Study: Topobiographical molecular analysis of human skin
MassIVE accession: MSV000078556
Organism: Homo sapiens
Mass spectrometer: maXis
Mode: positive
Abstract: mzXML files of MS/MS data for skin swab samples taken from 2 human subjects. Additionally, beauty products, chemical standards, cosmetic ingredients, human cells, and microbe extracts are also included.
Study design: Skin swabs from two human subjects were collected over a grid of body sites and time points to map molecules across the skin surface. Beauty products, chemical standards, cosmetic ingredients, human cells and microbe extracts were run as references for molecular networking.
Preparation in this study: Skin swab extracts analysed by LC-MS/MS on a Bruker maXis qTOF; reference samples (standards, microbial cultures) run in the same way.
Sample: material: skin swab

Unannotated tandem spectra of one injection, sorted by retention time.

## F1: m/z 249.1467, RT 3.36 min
249.145 999
241.098 89
229.074 70
211.129 70
209.074 76
201.038 73
200.084 76
199.074 73
176.083 105
170.070 95
164.047 67
160.054 67
141.965 73
121.104 73
112.088 83
109.062 80
107.052 73
104.055 76

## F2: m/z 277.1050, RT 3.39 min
277.104 999
262.141 52
241.933 46
236.117 44
232.164 54
212.095 56
206.156 54
205.072 52
184.067 46
175.090 44
167.086 48
150.095 44
135.079 46
119.080 61
113.096 56
109.098 50
109.062 52
107.052 46

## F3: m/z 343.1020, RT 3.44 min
341.200 46
318.097 65
313.916 46
311.192 67
291.147 58
276.077 64
275.199 60
271.172 45
250.065 53
192.955 43
190.082 43
182.053 43
181.115 43
181.048 143
164.076 53
163.074 999
105.033 378
97.064 46

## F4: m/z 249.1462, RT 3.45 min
249.144 999
247.135 46
241.083 55
234.075 53
228.043 70
220.115 61
218.108 57
216.104 46
195.101 50
187.044 55
186.096 59
153.089 57
151.102 57
133.970 61
133.106 50
131.045 48
128.031 61
123.077 88

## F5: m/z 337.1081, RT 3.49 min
337.103 999
335.181 265
322.166 41
319.012 43
309.164 38
277.075 40
267.031 41
265.098 58
261.154 35
257.147 43
247.090 35
213.093 35
180.073 37
164.078 35
144.048 34
131.084 32
111.077 38
105.064 32

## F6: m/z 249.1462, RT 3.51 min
249.146 999
247.137 57
247.088 66
234.139 39
231.146 36
230.089 36
217.108 43
212.064 52
209.063 38
201.052 43
195.043 38
188.070 36
173.044 41
161.058 39
146.959 36
127.073 34
107.085 39
101.051 34

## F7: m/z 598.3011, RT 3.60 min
598.297 999
595.339 59
497.140 59
435.169 54
427.674 59
417.150 68
369.103 59
323.105 59
317.122 54
267.104 57
265.110 54
209.082 68
188.084 59
185.075 127
184.072 597
141.088 95
125.061 54
124.999 143

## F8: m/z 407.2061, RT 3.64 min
407.203 999
405.220 257
405.185 79
389.189 90
345.062 73
331.193 71
285.249 73
251.123 169
245.135 76
237.077 71
227.053 82
211.034 71
165.133 73
139.078 73
131.073 68
124.052 135
118.080 76
91.051 76

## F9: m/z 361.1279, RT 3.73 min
361.127 132
359.202 77
336.102 65
330.103 94
329.099 137
314.025 70
297.081 65
263.195 77
209.150 60
207.065 98
200.044 62
183.065 62
165.081 84
164.078 235
163.075 999
138.065 60
105.070 67
105.032 363

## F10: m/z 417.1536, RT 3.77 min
399.143 151
389.163 136
357.139 144
331.084 136
263.126 236
263.088 188
235.100 181
227.122 155
225.073 136
209.080 162
207.133 140
205.084 147
195.104 166
191.069 999
181.048 679
167.067 310
148.051 195
133.028 195

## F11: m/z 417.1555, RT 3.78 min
417.156 305
385.117 191
383.205 188
297.109 120
263.091 156
245.117 123
235.093 114
219.097 117
193.051 120
192.071 182
191.069 999
181.048 305
168.072 117
167.071 315
161.053 126
160.046 126
131.048 146
103.053 123

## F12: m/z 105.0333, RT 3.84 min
105.033 999
91.055 55

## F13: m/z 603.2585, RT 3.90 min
536.795 49
503.303 53
465.294 53
424.846 55
367.133 66
366.139 500
365.134 999
305.679 49
297.194 53
291.166 53
283.077 49
262.113 68
261.111 272
232.129 55
212.139 59
209.062 51
175.077 51
162.074 49

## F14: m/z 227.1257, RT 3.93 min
227.124 999
209.149 63
209.118 87
204.052 68
202.083 73
194.042 66
191.108 107
185.113 68
157.084 60
151.075 115
149.128 60
149.059 181
143.033 60
136.042 73
123.075 107
109.064 60
107.048 60
105.031 178

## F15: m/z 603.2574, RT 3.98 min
367.134 63
366.137 155
365.135 999
363.177 30
262.113 56
261.108 236

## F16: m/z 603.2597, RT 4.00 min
434.850 34
387.141 38
367.130 52
366.137 227
365.134 999
263.107 36
262.115 36
261.109 226

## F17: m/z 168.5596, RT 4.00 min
166.056 270
158.050 165
157.050 417
153.090 343
148.039 159
141.022 165
139.041 172
135.079 552
129.057 172
125.094 686
117.067 227
111.079 239
111.042 319
107.084 607
105.033 576
101.023 999
99.043 264
97.031 147

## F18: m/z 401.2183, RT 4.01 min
401.216 999
384.247 87
383.207 164
349.190 125
347.234 87
245.072 118
223.092 129
214.116 94
213.108 104
189.109 122
181.123 87
171.099 122
157.083 143
139.111 115
131.084 90
126.037 87
115.077 87
106.034 84

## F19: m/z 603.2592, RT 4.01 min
600.309 44
599.918 45
487.150 54
476.289 33
375.216 44
367.133 57
366.137 262
365.135 999
363.177 39
339.186 31
262.115 81
261.109 267
259.097 35
258.136 37
233.083 34
189.031 31
136.084 31
117.071 30

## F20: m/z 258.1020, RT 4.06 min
258.101 723
240.130 145
239.127 967
197.082 39
164.077 111
163.075 999
117.090 161
105.032 188

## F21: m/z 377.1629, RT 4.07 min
314.096 35
313.096 31
295.085 63
277.072 50
259.102 71
258.100 999
215.021 54
197.081 38
197.009 53
179.001 117
173.046 32
105.033 34

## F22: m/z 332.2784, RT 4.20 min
330.257 80
316.203 58
315.271 158
314.267 210
310.176 58
296.258 135
228.091 58
223.024 58
201.074 60
189.131 68
180.137 60
150.062 200
149.058 999
141.088 55
125.133 60
115.052 110
106.030 55
105.034 128

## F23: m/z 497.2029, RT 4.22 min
497.199 571
495.329 90
495.243 81
461.326 81
445.294 74
361.261 60
351.201 58
265.105 62
263.112 99
262.110 127
261.108 603
260.098 319
259.093 999
236.050 60
235.134 58
168.056 58
149.060 74
145.054 69

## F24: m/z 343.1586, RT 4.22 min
328.240 66
313.148 66
307.193 69
305.182 97
290.179 72
289.174 72
249.179 66
203.082 66
192.111 69
164.075 208
163.073 999
162.072 75
123.079 91
117.069 64
115.052 119
106.035 105
105.033 570
91.053 75

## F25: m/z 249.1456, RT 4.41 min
249.146 999
247.129 490
234.130 64
226.126 64
221.075 77
196.102 64
179.061 97
177.164 87
161.091 71
159.081 68
143.052 68

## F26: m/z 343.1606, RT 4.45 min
323.173 61
282.035 57
266.109 61
264.202 50
229.089 53
227.173 55
216.139 55
193.118 48
183.138 59
181.123 55
164.077 169
163.074 999
151.068 55
139.113 55
110.920 50
106.037 64
105.033 566
104.929 53

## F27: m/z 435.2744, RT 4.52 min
435.270 999
433.256 259
420.249 80
399.236 96
367.177 73
320.146 83
318.147 89
313.138 73
311.062 121
245.139 144
244.121 83
233.077 83
229.141 198
227.123 105
213.154 77
120.072 83
107.087 86
92.056 83

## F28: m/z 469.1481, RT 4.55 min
469.146 999
467.260 57
466.246 54
466.195 18
435.278 39
389.232 19
335.217 24
314.663 20
261.111 58
245.121 18
224.091 21
223.137 21
204.066 30
190.088 18
184.111 17
181.067 19
129.050 17
93.071 20

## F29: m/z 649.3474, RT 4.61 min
649.344 109
614.128 97
594.346 97
510.276 113
408.243 101
406.903 97
380.182 105
365.130 113
338.110 342
337.104 999
333.169 128
319.005 97
293.147 113
199.112 105
167.107 101
137.060 101
121.102 117
117.067 159

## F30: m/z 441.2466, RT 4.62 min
439.230 999
438.250 94
425.230 78
405.262 100
371.272 75
355.191 72
275.212 94
262.151 75
253.145 81
227.053 72
221.149 119
219.105 75
197.075 75
193.121 78
153.125 78
133.104 85
121.990 75
121.101 116

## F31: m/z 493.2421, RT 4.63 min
493.238 999
491.253 63
477.327 73
477.287 66
476.300 63
475.370 94
475.271 87
469.067 66
384.162 66
353.190 68
341.651 66
334.097 66
269.147 71
227.128 68
189.094 60
183.119 66
178.078 63
143.083 71

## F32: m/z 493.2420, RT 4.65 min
493.238 999
491.291 151
491.258 85
477.320 90
474.270 74
473.277 122
441.246 87
435.219 79
402.220 95
383.176 74
349.155 79
323.181 92
283.158 85
278.125 77
273.169 185
227.170 77
217.164 82
111.040 82

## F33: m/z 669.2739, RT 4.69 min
669.272 999
667.350 200
609.243 132
549.691 111
493.790 128
446.330 111
365.128 179
360.223 111
353.199 204
227.125 157
196.105 115
169.102 123
161.094 111
160.990 106
123.082 115
117.071 179
109.063 115
105.033 111

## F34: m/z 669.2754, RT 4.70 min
669.273 999
667.335 124
666.345 92
655.329 81
633.298 92
609.255 83
554.327 98
444.258 101
423.237 78
369.158 95
365.141 78
353.195 112
337.103 104
326.201 118
321.189 81
173.099 118
106.075 81
105.066 104

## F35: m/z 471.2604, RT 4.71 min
469.195 90
454.248 422
453.342 101
453.247 999
435.264 137
417.271 94
283.153 412
261.105 134
245.137 557
228.131 84
227.127 986
211.138 84
209.112 245
145.102 137
137.133 131
111.040 84
107.085 87
97.098 241

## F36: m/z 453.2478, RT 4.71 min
453.242 999
451.269 160
451.231 93
419.281 84
411.221 57
382.324 62
329.224 66
261.116 57
245.082 59
227.125 130
225.182 59
205.158 62
200.247 59
189.086 64
176.054 54
171.096 84
157.089 64
141.090 57

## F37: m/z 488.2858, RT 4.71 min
471.309 114
454.247 366
453.243 999
427.173 133
368.191 95
283.151 412
267.155 92
261.109 145
245.134 301
241.089 92
228.130 282
227.128 378
209.117 187
195.107 99
189.108 111
157.087 92
129.068 88
127.109 92

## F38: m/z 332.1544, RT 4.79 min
323.134 73
281.111 73
280.238 79
279.234 91
275.119 76
220.109 82
183.139 138
177.164 82
156.114 70
155.109 70
150.063 117
149.060 999
148.114 70
135.079 70
127.115 82
115.005 76
105.033 220
97.100 76

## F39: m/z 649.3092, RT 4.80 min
649.304 999
647.416 92
611.371 132
517.487 67
467.217 154
365.137 259
338.107 166
337.230 85
337.103 430
335.216 191
287.156 89
261.135 104
173.077 134
171.098 112
155.070 224
117.067 87
111.043 159
95.061 65

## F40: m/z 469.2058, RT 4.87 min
469.203 999
467.260 69
455.202 49
451.224 69
450.367 49
409.180 158
289.147 53
277.180 89
267.099 71
261.129 103
261.107 67
251.119 49
245.144 59
195.104 51
189.111 57
175.111 55
147.115 51
91.053 47

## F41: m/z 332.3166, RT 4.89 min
332.313 335
330.668 62
294.278 67
279.227 172
279.196 90
277.171 67
247.096 60
244.211 60
232.084 60
217.017 70
189.132 72
176.987 77
173.154 65
155.108 87
150.062 82
149.058 999
112.081 60
105.033 504

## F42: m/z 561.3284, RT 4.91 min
561.334 554
544.312 240
543.315 999
526.298 167
525.302 425
415.232 237
401.214 567
388.237 164
387.237 491
374.223 188
373.218 720
369.227 372
355.210 400
245.135 369
231.122 164
227.126 418
213.113 338
125.094 383

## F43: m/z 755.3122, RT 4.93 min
755.313 999
753.410 181
696.396 102
556.325 102
554.270 130
545.977 118
365.137 232
359.220 114
317.225 110
295.087 114
290.115 98
220.124 157
197.097 106
195.115 161
194.109 150
184.070 142
129.066 263
94.062 98

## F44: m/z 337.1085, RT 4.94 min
335.294 237
335.219 999
335.178 247
321.164 453
310.130 247
303.150 237
290.210 422
285.101 237
272.205 257
238.098 257
237.108 422
211.092 247
209.112 227
173.115 247
162.095 227
159.122 237
149.064 247
127.111 247

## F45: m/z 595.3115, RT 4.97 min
595.307 999
593.329 225
563.365 82
558.329 95
458.126 85
457.211 88
424.232 82
377.195 78
365.135 101
355.211 82
281.177 78
261.103 127
211.089 82
210.077 88
209.079 82
207.105 78
161.056 137
154.093 78

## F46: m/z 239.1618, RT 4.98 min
239.161 999
224.130 60
223.184 53
223.164 108
220.109 60
207.062 55
192.960 53
179.073 53
164.078 113
163.075 594
153.881 55
151.119 76
137.055 58
133.102 58
109.102 60
106.033 53
105.033 597
95.083 50

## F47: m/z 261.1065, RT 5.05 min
261.108 999
259.091 86
241.241 66
240.130 57
235.959 57
221.157 60
217.131 57
209.167 80
203.135 63
193.093 69
163.078 57
135.115 80
119.080 69
105.070 72
90.047 69

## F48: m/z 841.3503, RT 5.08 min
841.348 999
793.268 75
641.751 75
514.651 90
481.214 75
442.336 81
341.195 105
340.200 114
285.162 75
279.174 75
263.056 93
238.138 75
193.097 81
157.097 96
143.083 75
131.082 81
117.065 72
99.081 87

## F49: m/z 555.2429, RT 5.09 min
555.239 999
553.324 111
540.320 99
539.355 83
539.307 83
537.338 86
536.330 81
535.353 66
440.281 81
313.194 66
245.134 96
227.161 89
207.106 71
187.140 73
163.078 83
141.109 66
123.079 106
99.041 68

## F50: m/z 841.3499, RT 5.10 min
841.344 999
839.433 151
838.535 173
605.947 105
591.934 115
589.576 119
541.239 206
279.185 159
181.102 126
179.087 97
143.085 159
127.079 97
122.102 97
121.067 97
117.067 155
105.070 101
101.061 101
91.057 133

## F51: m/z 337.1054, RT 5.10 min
337.103 999
335.217 176
317.130 34
315.143 37
308.152 36
265.131 31
264.135 34
243.168 31
235.138 51
223.121 34
222.081 42
205.161 31
193.123 70
191.145 33
167.117 37
157.102 37
121.098 33
119.087 34

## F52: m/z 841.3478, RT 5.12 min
841.347 999
839.459 116
812.041 105
700.310 127
661.284 98
655.041 101
555.270 116
536.320 101
421.195 138
279.176 152
236.108 130
221.130 130
176.109 116
169.097 156
157.100 101
141.069 159
131.084 134
125.061 123

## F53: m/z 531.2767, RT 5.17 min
531.274 186
411.179 58
397.198 73
307.115 50
263.127 144
243.099 47
235.145 34
133.065 165
120.089 77
119.084 999
107.086 46

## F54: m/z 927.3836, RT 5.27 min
927.385 999
925.016 112
924.566 96
924.013 349
923.012 759
922.014 107
875.510 93
790.992 96
566.953 130
507.234 88
321.928 128
305.187 130
299.922 99
248.912 91
204.976 91
198.131 85
115.056 91
111.974 96

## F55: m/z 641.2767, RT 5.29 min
641.278 999
639.336 60
553.258 62
341.171 96
335.223 79
322.206 65
309.063 77
200.149 60
199.147 85
143.083 79
133.101 67
131.086 79
129.071 100
119.083 77
117.065 75
115.056 58
109.064 114
107.085 67

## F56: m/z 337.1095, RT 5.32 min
335.214 999
318.221 118
291.172 123
291.125 118
279.154 113
276.953 108
275.063 127
235.144 104
220.147 113
189.067 113
178.123 123
162.956 108
151.107 118
149.100 118
117.063 99
109.104 141
109.058 99
105.035 108

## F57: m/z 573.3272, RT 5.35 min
573.326 131
571.341 151
557.330 379
555.313 359
539.321 164
537.350 161
399.239 127
397.228 137
387.234 164
385.222 164
383.206 127
338.107 181
337.101 999
262.112 141
261.109 245
245.137 117
227.125 174
97.100 117

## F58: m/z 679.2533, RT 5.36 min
676.371 55
658.362 52
441.236 45
367.144 77
366.192 49
366.139 410
365.232 40
365.191 69
365.134 999
363.181 42
339.103 82
338.108 228
337.103 712
263.084 48
251.149 40
150.064 40
129.068 43
123.086 40

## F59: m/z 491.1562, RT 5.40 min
475.106 133
371.079 42
335.097 98
334.095 999
149.058 139
105.032 117

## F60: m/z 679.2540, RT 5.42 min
677.444 35
676.396 34
631.398 34
625.399 34
367.246 32
367.208 33
367.135 37
366.138 211
365.134 999
338.106 212
337.103 811
213.119 34
151.073 43

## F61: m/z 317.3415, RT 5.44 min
177.090 38
150.062 85
149.058 999
106.035 40
105.032 224

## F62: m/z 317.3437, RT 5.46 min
281.242 85
264.238 55
263.237 47
253.249 42
245.224 113
221.227 54
179.141 35
175.149 40
165.126 37
163.148 41
155.138 47
151.110 44
150.064 155
149.059 999
141.127 43
121.099 34
107.083 38
105.032 243

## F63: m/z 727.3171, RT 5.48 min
727.309 999
725.411 134
707.393 106
505.240 93
456.480 93
375.239 110
371.221 100
338.104 113
277.186 93
242.140 96
227.126 179
226.168 127
185.116 100
169.102 158
161.094 96
155.062 89
153.095 89
105.074 96

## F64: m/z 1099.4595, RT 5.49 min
1099.452 999
1096.512 100
1096.474 148
979.434 105
919.403 170
800.366 118
739.325 105
679.314 110
619.293 129
477.244 92
417.236 156
357.219 180
300.180 94
280.164 108
277.153 140
229.071 100
225.127 94
219.116 94

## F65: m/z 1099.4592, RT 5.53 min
1099.447 999
1096.500 209
1095.495 151
1039.445 138
919.383 190
859.378 170
800.352 125
739.329 135
679.307 199
559.270 122
537.280 148
478.259 103
233.136 106
219.116 116
205.100 119
193.101 141
135.082 103
105.071 125

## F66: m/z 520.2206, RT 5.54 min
520.218 100
505.342 113
399.199 82
337.127 314
319.186 125
299.247 85
294.108 119
293.101 713
251.122 85
228.127 100
215.179 73
193.086 235
184.072 432
177.090 76
150.060 94
149.058 999
141.125 79
105.032 463

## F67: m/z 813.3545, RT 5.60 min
813.349 999
811.558 93
811.431 100
759.427 87
732.922 96
348.186 93
311.199 109
270.169 84
251.175 164
197.131 135
173.134 106
155.090 96
145.098 122
141.068 109
139.003 87
131.086 161
121.101 100
95.085 148

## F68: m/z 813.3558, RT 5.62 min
813.351 999
811.335 77
809.419 95
809.375 77
469.255 103
431.234 106
393.202 100
373.232 86
365.137 77
340.157 77
311.194 183
251.174 95
209.132 95
197.131 124
181.099 145
133.060 80
131.082 83
107.087 74

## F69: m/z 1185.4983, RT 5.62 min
1185.494 999
1182.530 123
1181.557 149
1180.519 101
1126.471 104
1125.487 132
1066.452 112
1065.455 129
1005.432 118
948.431 107
886.371 140
885.388 225
765.340 135
706.319 104
705.320 129
563.295 115
191.087 123
169.091 112

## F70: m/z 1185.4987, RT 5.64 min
1185.493 999
1182.529 131
1181.543 107
1126.469 112
1125.447 177
1066.442 110
1065.450 308
1006.414 171
946.418 94
945.398 179
885.398 99
765.346 94
504.279 94
269.126 104
245.131 91
231.120 94
181.096 137
157.098 96

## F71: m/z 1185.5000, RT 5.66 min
1185.491 999
1181.539 213
1180.539 124
1065.452 302
1006.445 170
1005.423 186
945.410 143
886.392 252
885.389 182
825.363 221
765.341 163
646.309 128
520.336 124
504.293 194
385.211 135
247.144 155
231.120 147
193.101 139

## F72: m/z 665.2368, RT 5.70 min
663.412 103
663.331 79
615.326 69
510.716 66
404.124 63
365.139 87
353.069 95
352.123 251
351.119 999
339.109 69
338.107 182
337.105 693
321.207 77
311.185 69
226.128 119
199.138 77
111.048 71
107.086 98

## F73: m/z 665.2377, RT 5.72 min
663.409 69
663.342 76
649.374 52
406.682 52
386.714 58
367.138 69
365.135 61
353.131 54
352.118 209
351.118 999
340.105 78
339.142 52
339.107 82
338.104 149
337.103 757
255.082 58
251.133 50
135.079 76

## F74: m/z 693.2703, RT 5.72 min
571.299 60
549.302 75
542.323 57
519.773 60
478.383 53
445.222 64
415.237 55
385.187 53
381.252 53
366.139 192
365.134 999
352.121 172
351.118 661
194.103 51
171.080 53
163.081 53
155.102 53
147.077 53
